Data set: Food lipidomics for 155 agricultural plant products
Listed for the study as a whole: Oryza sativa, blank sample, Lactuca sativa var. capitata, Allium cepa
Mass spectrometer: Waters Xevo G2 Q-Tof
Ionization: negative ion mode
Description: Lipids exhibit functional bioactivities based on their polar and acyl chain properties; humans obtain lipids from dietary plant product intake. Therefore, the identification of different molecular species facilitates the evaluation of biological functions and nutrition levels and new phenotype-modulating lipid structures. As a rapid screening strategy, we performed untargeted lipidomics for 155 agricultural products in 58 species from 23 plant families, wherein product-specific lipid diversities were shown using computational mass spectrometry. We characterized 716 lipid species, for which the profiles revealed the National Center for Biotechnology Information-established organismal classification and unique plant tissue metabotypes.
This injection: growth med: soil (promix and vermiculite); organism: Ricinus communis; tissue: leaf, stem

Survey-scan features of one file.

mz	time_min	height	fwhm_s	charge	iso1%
319.2247	9.78	2.6e2	3	-	-
257.8186	9.78	3.2e2	2	-	-
697.4819	9.79	5.8e2	2	-	-
693.4545	9.79	3.0e2	2	-	-
320.7161	9.79	5.0e2	2	-	-
136.0457	9.79	2.8e2	2	-	-
734.4694	9.80	2.6e2	1	-	-
697.4642	9.80	3.5e2	2	-	-
187.9384	9.80	8.7e2	2	-	-
101.9323	9.80	2.4e2	2	-	-
255.8200	9.80	2.1e2	2	-	-
243.9541	9.81	2.1e2	2	-	-
695.4606	9.81	4.5e2	2	-	-
318.7237	9.81	3.0e2	2	-	-
125.0353	9.81	2.3e2	2	-	-
300.2117	9.82	2.8e2	3	-	-
221.8427	9.82	2.7e2	1	-	-
142.8828	9.82	6.3e2	2	-	-
320.7147	9.82	3.1e2	4	-	-
324.7095	9.83	3.4e2	3	-	-
121.0366	9.83	2.3e2	6	-	-
136.0514	9.83	2.2e2	2	-	-
159.9704	9.83	4.8e2	1	-	-
430.6302	9.83	4.0e2	3	-	-
134.0349	9.83	3.5e2	2	-	-
204.9407	9.83	3.5e2	2	-	-
1003.8313	9.84	5.8e2	3	-	-
669.4408	9.84	3.4e2	2	1	48
243.8999	9.84	2.5e2	4	-	-
137.0324	9.84	2.5e2	2	-	-
107.0220	9.84	2.5e2	2	-	-
937.5273	9.84	2.2e2	3	-	-
1002.8589	9.85	4.1e2	2	-	-
142.8793	9.85	2.8e2	5	-	-
139.0124	9.85	2.4e2	3	-	-
697.4689	9.85	6.6e2	2	-	-
146.9679	9.85	6.5e2	2	-	-
377.2670	9.86	2.5e2	2	-	-
148.0498	9.86	2.3e2	5	-	-
195.8086	9.87	8.0e2	4	-	-
669.4500	9.87	4.5e2	2	-	-
169.0508	9.87	2.4e2	1	-	-
139.0023	9.87	1.9e2	3	-	-
697.4793	9.87	3.8e2	2	-	-
221.8388	9.87	2.9e2	3	-	-
757.4457	9.87	2.6e2	2	-	-
138.9977	9.88	2.4e2	1	-	-
670.4549	9.88	3.8e2	3	-	-
320.7193	9.88	3.8e2	2	-	-
123.0572	9.88	3.4e2	1	-	-
137.0342	9.89	4.9e2	2	-	-
134.0312	9.90	2.2e2	2	-	-
695.4581	9.90	5.2e2	2	-	-
197.8081	9.91	4.4e2	2	-	-
318.7137	9.91	3.2e2	2	-	-
693.4558	9.91	3.0e2	1	-	-
144.8789	9.91	3.8e2	3	-	-
162.8443	9.91	2.8e2	1	-	-
138.0193	9.91	2.0e2	2	-	-
734.4449	9.92	3.4e2	1	-	-
185.9102	9.92	2.5e2	2	-	-
695.4679	9.92	5.6e2	3	-	-
139.0051	9.92	2.5e2	5	-	-
119.9469	9.92	2.1e2	4	-	-
669.4452	9.93	4.9e2	3	-	-
124.0514	9.93	2.9e2	2	-	-
672.4748	9.93	4.2e2	2	-	-
107.0241	9.93	3.1e2	2	-	-
320.7181	9.94	3.8e2	2	-	-
136.0520	9.94	2.2e2	5	-	-
101.9309	9.94	1.9e2	2	-	-
697.4754	9.94	3.9e2	2	-	-
195.8101	9.95	6.8e2	2	-	-
219.8460	9.95	5.8e2	7	-	-
937.5294	9.95	2.1e2	3	-	-
110.0382	9.95	2.0e2	2	-	-
320.7147	9.96	4.0e2	2	-	-
672.4747	9.96	2.9e2	2	-	-
699.4986	9.96	2.3e2	2	-	-
673.4776	9.97	4.3e2	2	-	-
245.8919	9.97	2.2e2	1	-	-
951.5242	9.97	2.0e2	4	-	-
106.0367	9.98	4.1e2	2	-	-
428.6388	9.98	2.1e2	2	-	-
197.8070	9.98	7.7e2	6	-	-
344.1854	9.98	5.3e2	2	-	-
696.4868	9.98	2.1e2	1	-	-
158.8915	9.98	5.5e2	2	-	-
938.5347	9.99	4.2e2	1	-	-
937.5438	9.99	4.2e2	2	-	-
697.4935	9.99	3.5e2	2	-	-
952.5278	10.00	2.4e2	2	-	-
485.2811	10.00	2.0e2	4	-	-
123.0540	10.00	4.4e2	3	-	-
195.8075	10.00	4.4e2	2	-	-
695.4675	10.01	2.6e2	4	-	-
162.8949	10.01	2.2e2	3	-	-
146.9679	10.02	3.3e2	2	-	-
672.4712	10.02	4.2e2	2	-	-
167.8774	10.02	3.0e2	2	-	-
182.8361	10.03	2.7e2	3	-	-
199.8010	10.03	2.6e2	2	-	-
110.0438	10.03	2.4e2	2	-	-
261.8946	10.05	2.2e2	3	-	-
160.8922	10.05	2.5e2	2	-	-
125.0381	10.06	4.5e2	2	-	-
693.4403	10.06	3.8e2	3	-	-
320.7155	10.06	5.6e2	4	-	-
142.8797	10.06	4.4e2	3	-	-
138.0177	10.06	2.4e2	2	-	-
106.0404	10.06	2.2e2	3	-	-
159.8909	10.07	2.5e2	1	-	-
673.4917	10.08	2.8e2	2	-	-
144.8797	10.08	5.5e2	5	-	-
182.8347	10.08	2.9e2	2	-	-
199.8074	10.08	2.3e2	3	-	-
162.8377	10.09	2.2e2	2	-	-
257.8216	10.10	2.8e2	2	-	-
324.7105	10.12	2.9e2	3	-	-
159.9795	10.12	2.2e2	3	-	-
699.4996	10.12	4.4e2	3	-	-
695.4637	10.13	5.1e2	4	-	-
197.8103	10.13	4.8e2	2	-	-
201.9535	10.13	3.0e2	2	-	-
674.4838	10.14	3.7e2	2	-	-
672.4730	10.14	4.6e2	3	-	-
673.4782	10.14	4.0e2	2	-	-
199.8033	10.14	3.6e2	5	-	-
134.0321	10.14	3.8e2	2	-	-
101.9334	10.15	5.0e2	2	-	-
255.8218	10.16	2.9e2	2	-	-
158.0353	10.16	2.8e2	2	-	-
377.2688	10.16	2.0e2	3	-	-
146.9664	10.16	5.0e2	5	-	-
696.4565	10.16	3.4e2	3	-	-
320.7142	10.16	6.7e2	3	-	-
937.5408	10.16	3.4e2	5	-	-
139.0033	10.16	2.4e2	4	-	-
231.9317	10.17	2.6e2	2	-	-
299.1999	10.17	7.9e2	2	-	-
322.7158	10.17	5.3e2	14	-	-
693.4466	10.18	4.0e2	5	-	-
182.8367	10.18	2.3e2	2	-	-
697.4771	10.18	3.7e2	2	-	-
324.7139	10.18	3.5e2	2	-	-
1031.8885	10.19	3.2e2	2	-	-
157.9306	10.19	2.7e2	1	-	-
106.0396	10.19	2.0e2	1	-	-
195.8118	10.19	7.7e2	3	-	-
146.9629	10.19	5.0e2	2	-	-
187.9400	10.20	5.5e2	2	-	-
320.7142	10.21	4.4e2	3	-	-
1030.8968	10.21	2.9e2	2	-	-
197.8082	10.22	7.2e2	6	-	-
485.2886	10.22	2.8e2	2	-	-
148.0566	10.22	2.6e2	2	-	-
119.9461	10.22	2.1e2	2	-	-
144.8832	10.23	6.5e2	1	-	-
695.4634	10.23	4.4e2	9	-	-
1030.8715	10.23	3.5e2	1	-	-
938.5585	10.23	2.4e2	2	-	-
699.5141	10.23	2.4e2	2	-	-
164.8371	10.23	3.3e2	1	-	-
106.0420	10.23	2.1e2	3	-	-
671.4655	10.23	7.1e2	3	-	-
142.8817	10.23	3.7e2	4	-	-
693.4422	10.23	3.1e2	1	-	-
221.8440	10.24	3.5e2	2	-	-
219.8467	10.24	7.1e2	2	-	-
257.8164	10.24	3.0e2	4	-	-
322.7159	10.25	5.9e2	2	-	-
300.2035	10.25	2.6e2	3	-	-
320.7230	10.25	4.1e2	2	-	-
199.8058	10.25	3.8e2	2	-	-
162.8375	10.26	3.1e2	2	-	-
162.8433	10.26	3.5e2	2	-	-
324.7186	10.26	3.5e2	1	-	-
937.5414	10.26	2.5e2	2	-	-
219.8496	10.26	3.8e2	1	-	-
123.0548	10.26	2.6e2	4	-	-
146.9675	10.26	1.9e2	1	-	-
195.8114	10.27	5.7e2	5	-	-
231.9325	10.27	5.4e2	2	-	-
430.6318	10.27	2.4e2	4	-	-
344.1920	10.27	4.6e2	3	-	-
130.0435	10.27	2.1e2	3	-	-
951.5255	10.28	2.4e2	2	-	-
320.7180	10.28	4.1e2	2	-	-
187.9428	10.29	2.1e2	2	-	-
144.8799	10.29	4.9e2	5	-	-
157.9323	10.29	3.0e2	2	-	-
672.4737	10.29	2.6e2	5	-	-
107.0255	10.30	2.2e2	3	-	-
219.8414	10.30	4.6e2	1	-	-
699.4898	10.30	3.3e2	1	-	-
697.4828	10.31	3.9e2	3	-	-
199.7998	10.31	3.9e2	1	-	-
693.4418	10.31	3.0e2	2	-	-
322.7111	10.31	4.3e2	1	-	-
938.5374	10.31	2.0e2	2	-	-
671.4619	10.32	8.1e2	2	-	-
144.8830	10.32	5.7e2	1	-	-
669.4533	10.32	5.7e2	3	-	-
673.4682	10.32	2.4e2	1	-	-
734.4648	10.32	4.2e2	1	-	-
322.7173	10.33	5.9e2	3	-	-
142.8823	10.33	4.6e2	2	-	-
146.8793	10.33	2.8e2	2	-	-
187.9411	10.33	2.1e2	4	-	-
150.0679	10.33	3.2e2	3	-	-
148.0532	10.33	2.2e2	3	-	-
160.8940	10.33	3.9e2	2	-	-
257.8211	10.33	3.1e2	2	-	-
199.8051	10.33	3.0e2	4	-	-
319.2296	10.33	2.3e2	2	-	-
695.4561	10.34	3.9e2	2	-	-
219.8465	10.34	7.8e2	1	-	-
195.8061	10.35	6.6e2	1	-	-
693.4440	10.35	3.8e2	2	-	-
221.8433	10.35	3.7e2	2	-	-
673.4872	10.35	3.5e2	2	-	-
164.8418	10.35	2.2e2	2	-	-
144.8771	10.36	5.0e2	2	-	-
758.4731	10.36	2.4e2	2	-	-
146.9635	10.36	4.5e2	4	-	-
197.8095	10.37	7.9e2	3	-	-
106.0388	10.37	3.0e2	3	-	-
182.8364	10.38	3.3e2	2	-	-
156.8937	10.38	2.7e2	3	-	-
136.0539	10.39	4.6e2	2	-	-
221.8393	10.39	5.3e2	3	-	-
699.5018	10.39	2.9e2	4	-	-
130.0411	10.39	2.4e2	2	-	-
139.0101	10.40	6.0e2	3	-	-
159.9755	10.40	3.1e2	3	-	-
195.8099	10.40	4.8e2	3	-	-
202.9272	10.40	2.1e2	2	-	-
121.0331	10.41	2.6e2	4	-	-
671.4641	10.41	5.3e2	2	1	48
697.4813	10.41	3.6e2	5	-	-
695.4632	10.41	5.5e2	2	-	-
672.4781	10.41	4.8e2	2	-	-
318.7250	10.41	2.6e2	2	-	-
195.8124	10.42	6.2e2	3	-	-
324.7168	10.43	1.9e2	1	-	-
119.9475	10.43	2.0e2	1	-	-
142.8853	10.44	4.3e2	3	-	-
951.5066	10.44	4.0e2	1	-	-
136.0513	10.44	2.3e2	3	-	-
199.8025	10.44	4.8e2	2	-	-
937.5328	10.44	2.8e2	1	-	-
756.4565	10.44	2.2e2	3	-	-
320.7172	10.45	5.8e2	3	-	-
221.8427	10.45	4.8e2	5	-	-
111.0070	10.46	2.3e2	1	-	-
137.0347	10.46	2.1e2	3	-	-
219.8463	10.47	5.2e2	2	-	-
697.4847	10.47	4.1e2	1	-	-
130.0449	10.48	2.0e2	2	-	-
123.0590	10.48	2.4e2	2	-	-
187.9361	10.48	2.3e2	2	-	-
110.0432	10.49	2.9e2	2	-	-
144.8796	10.49	5.4e2	4	-	-
199.8065	10.49	3.5e2	2	-	-
204.9348	10.49	2.3e2	1	-	-
139.0093	10.49	3.5e2	4	-	-
485.2880	10.49	2.1e2	1	-	-
669.4436	10.50	3.2e2	3	-	-
162.8409	10.50	2.3e2	1	-	-
319.2264	10.50	2.1e2	2	-	-
197.8068	10.50	7.3e2	3	-	-
671.4737	10.50	6.7e2	5	-	-
937.5446	10.50	3.4e2	2	-	-
124.0515	10.50	2.3e2	3	-	-
123.0551	10.51	2.1e2	2	-	-
134.0363	10.52	1.9e2	2	-	-
107.0233	10.52	2.5e2	2	-	-
121.0394	10.52	3.5e2	1	-	-
106.0458	10.52	2.8e2	1	-	-
182.8373	10.52	2.6e2	4	-	-
670.4620	10.52	2.5e2	2	-	-
322.7155	10.53	4.8e2	5	-	-
219.8425	10.53	4.0e2	7	-	-
673.4736	10.54	2.5e2	6	-	-
255.8162	10.55	2.6e2	1	-	-
697.4844	10.55	2.4e2	2	-	-
123.0561	10.55	2.4e2	3	-	-
160.8427	10.55	2.0e2	2	-	-
697.4676	10.56	6.6e2	3	-	-
199.8039	10.56	3.6e2	5	-	-
937.5357	10.56	3.4e2	4	-	-
121.0441	10.56	2.2e2	2	-	-
756.4465	10.56	2.5e2	3	-	-
195.8113	10.57	8.7e2	2	-	-
672.4524	10.57	3.1e2	3	-	-
221.8392	10.58	4.2e2	3	-	-
322.7190	10.58	3.1e2	2	-	-
139.0048	10.58	2.0e2	3	-	-
257.8204	10.58	2.5e2	1	-	-
180.8618	10.58	2.4e2	2	-	-
110.0339	10.58	2.3e2	2	-	-
182.8362	10.59	4.6e2	2	-	-
221.8455	10.59	4.6e2	3	-	-
142.8819	10.59	4.6e2	7	-	-
699.5009	10.59	2.3e2	4	-	-
106.0391	10.59	4.3e2	1	-	-
485.2866	10.59	2.4e2	2	-	-
320.7147	10.60	5.0e2	3	-	-
137.0265	10.60	2.7e2	2	-	-
734.4588	10.61	3.6e2	3	-	-
344.1894	10.61	1.9e2	3	-	-
219.8475	10.61	7.0e2	2	-	-
669.4408	10.61	4.7e2	4	-	-
195.8098	10.62	5.4e2	3	-	-
697.4813	10.62	2.9e2	3	-	-
123.0562	10.62	2.3e2	2	-	-
695.4647	10.63	2.8e2	3	-	-
300.2077	10.63	5.1e2	1	-	-
119.9458	10.63	2.7e2	1	-	-
146.8811	10.63	1.9e2	2	-	-
669.4522	10.64	5.0e2	3	-	-
938.5433	10.64	2.3e2	3	-	-
219.8461	10.64	5.4e2	2	-	-
673.4787	10.64	2.6e2	2	-	-
951.5117	10.64	2.5e2	4	1	44
197.8075	10.65	8.6e2	2	-	-
221.8420	10.65	4.7e2	2	-	-
101.9320	10.65	4.0e2	2	-	-
134.0346	10.65	2.6e2	4	-	-
130.0399	10.65	2.6e2	3	-	-
696.4784	10.66	3.6e2	2	-	-
952.5359	10.66	2.0e2	3	-	-
697.4636	10.66	4.0e2	1	-	-
199.8051	10.66	3.2e2	2	-	-
134.8960	10.66	2.8e2	1	-	-
694.4546	10.67	2.3e2	1	-	-
144.8768	10.67	3.4e2	1	-	-
261.8873	10.67	1.9e2	2	-	-
219.8434	10.68	6.4e2	3	-	-
148.0523	10.68	2.2e2	2	-	-
195.8124	10.69	7.4e2	3	-	-
144.8829	10.69	4.9e2	5	-	-
485.2823	10.69	2.6e2	2	-	-
937.5333	10.69	4.2e2	1	-	-
199.8076	10.70	4.7e2	2	-	-
693.4549	10.70	3.8e2	2	-	-
324.7174	10.70	2.1e2	2	-	-
299.2045	10.71	7.8e2	3	-	-
146.9659	10.71	4.9e2	3	-	-
221.8396	10.71	3.7e2	4	-	-
157.9336	10.72	2.3e2	1	-	-
243.8972	10.72	2.2e2	2	-	-
299.1998	10.72	7.0e2	3	-	-
671.4718	10.72	6.7e2	4	-	-
937.5180	10.73	5.1e2	2	-	-
297.8689	10.73	3.5e2	2	-	-
243.9515	10.73	2.3e2	3	-	-
261.8914	10.73	2.1e2	1	-	-
219.8485	10.73	7.6e2	1	-	-
693.4455	10.73	4.5e2	3	-	-
697.4657	10.73	3.7e2	2	-	-
199.8048	10.73	3.3e2	1	-	-
129.0189	10.73	2.3e2	2	-	-
109.0398	10.74	8.3e2	4	-	-
197.8070	10.74	7.5e2	5	-	-
428.6320	10.74	2.5e2	2	-	-
144.0584	10.74	2.2e2	2	-	-
106.0397	10.74	2.1e2	2	-	-
672.4622	10.74	4.3e2	2	1	63
300.2032	10.75	2.2e2	3	-	-
485.2759	10.75	2.0e2	4	-	-
669.4561	10.75	3.6e2	5	-	-
320.7161	10.76	5.3e2	2	-	-
112.9918	10.76	3.6e2	1	-	-
324.7131	10.76	2.2e2	2	-	-
318.7191	10.76	2.0e2	4	-	-
695.4646	10.76	4.2e2	2	-	-
144.8801	10.77	3.9e2	3	-	-
146.9692	10.77	3.7e2	2	-	-
951.4900	10.77	2.0e2	3	-	-
319.2322	10.77	4.1e2	1	-	-
187.9448	10.78	4.4e2	1	-	-
255.8247	10.78	3.2e2	3	-	-
150.0675	10.79	2.2e2	2	-	-
939.5216	10.79	2.4e2	3	-	-
187.9415	10.80	5.0e2	1	-	-
672.4699	10.80	2.1e2	3	-	-
199.8053	10.80	2.0e2	2	-	-
693.4547	10.81	2.3e2	3	-	-
180.8609	10.81	3.7e2	2	-	-
182.8346	10.82	4.9e2	2	-	-
221.8437	10.82	4.0e2	4	-	-
673.4804	10.82	3.9e2	2	-	-
938.5309	10.82	2.9e2	3	-	-
322.7127	10.82	6.0e2	2	-	-
734.4625	10.83	3.0e2	1	-	-
195.8100	10.83	5.2e2	4	-	-
219.8430	10.83	5.1e2	5	-	-
670.4597	10.84	2.0e2	2	-	-
699.5025	10.84	1.9e2	6	-	-
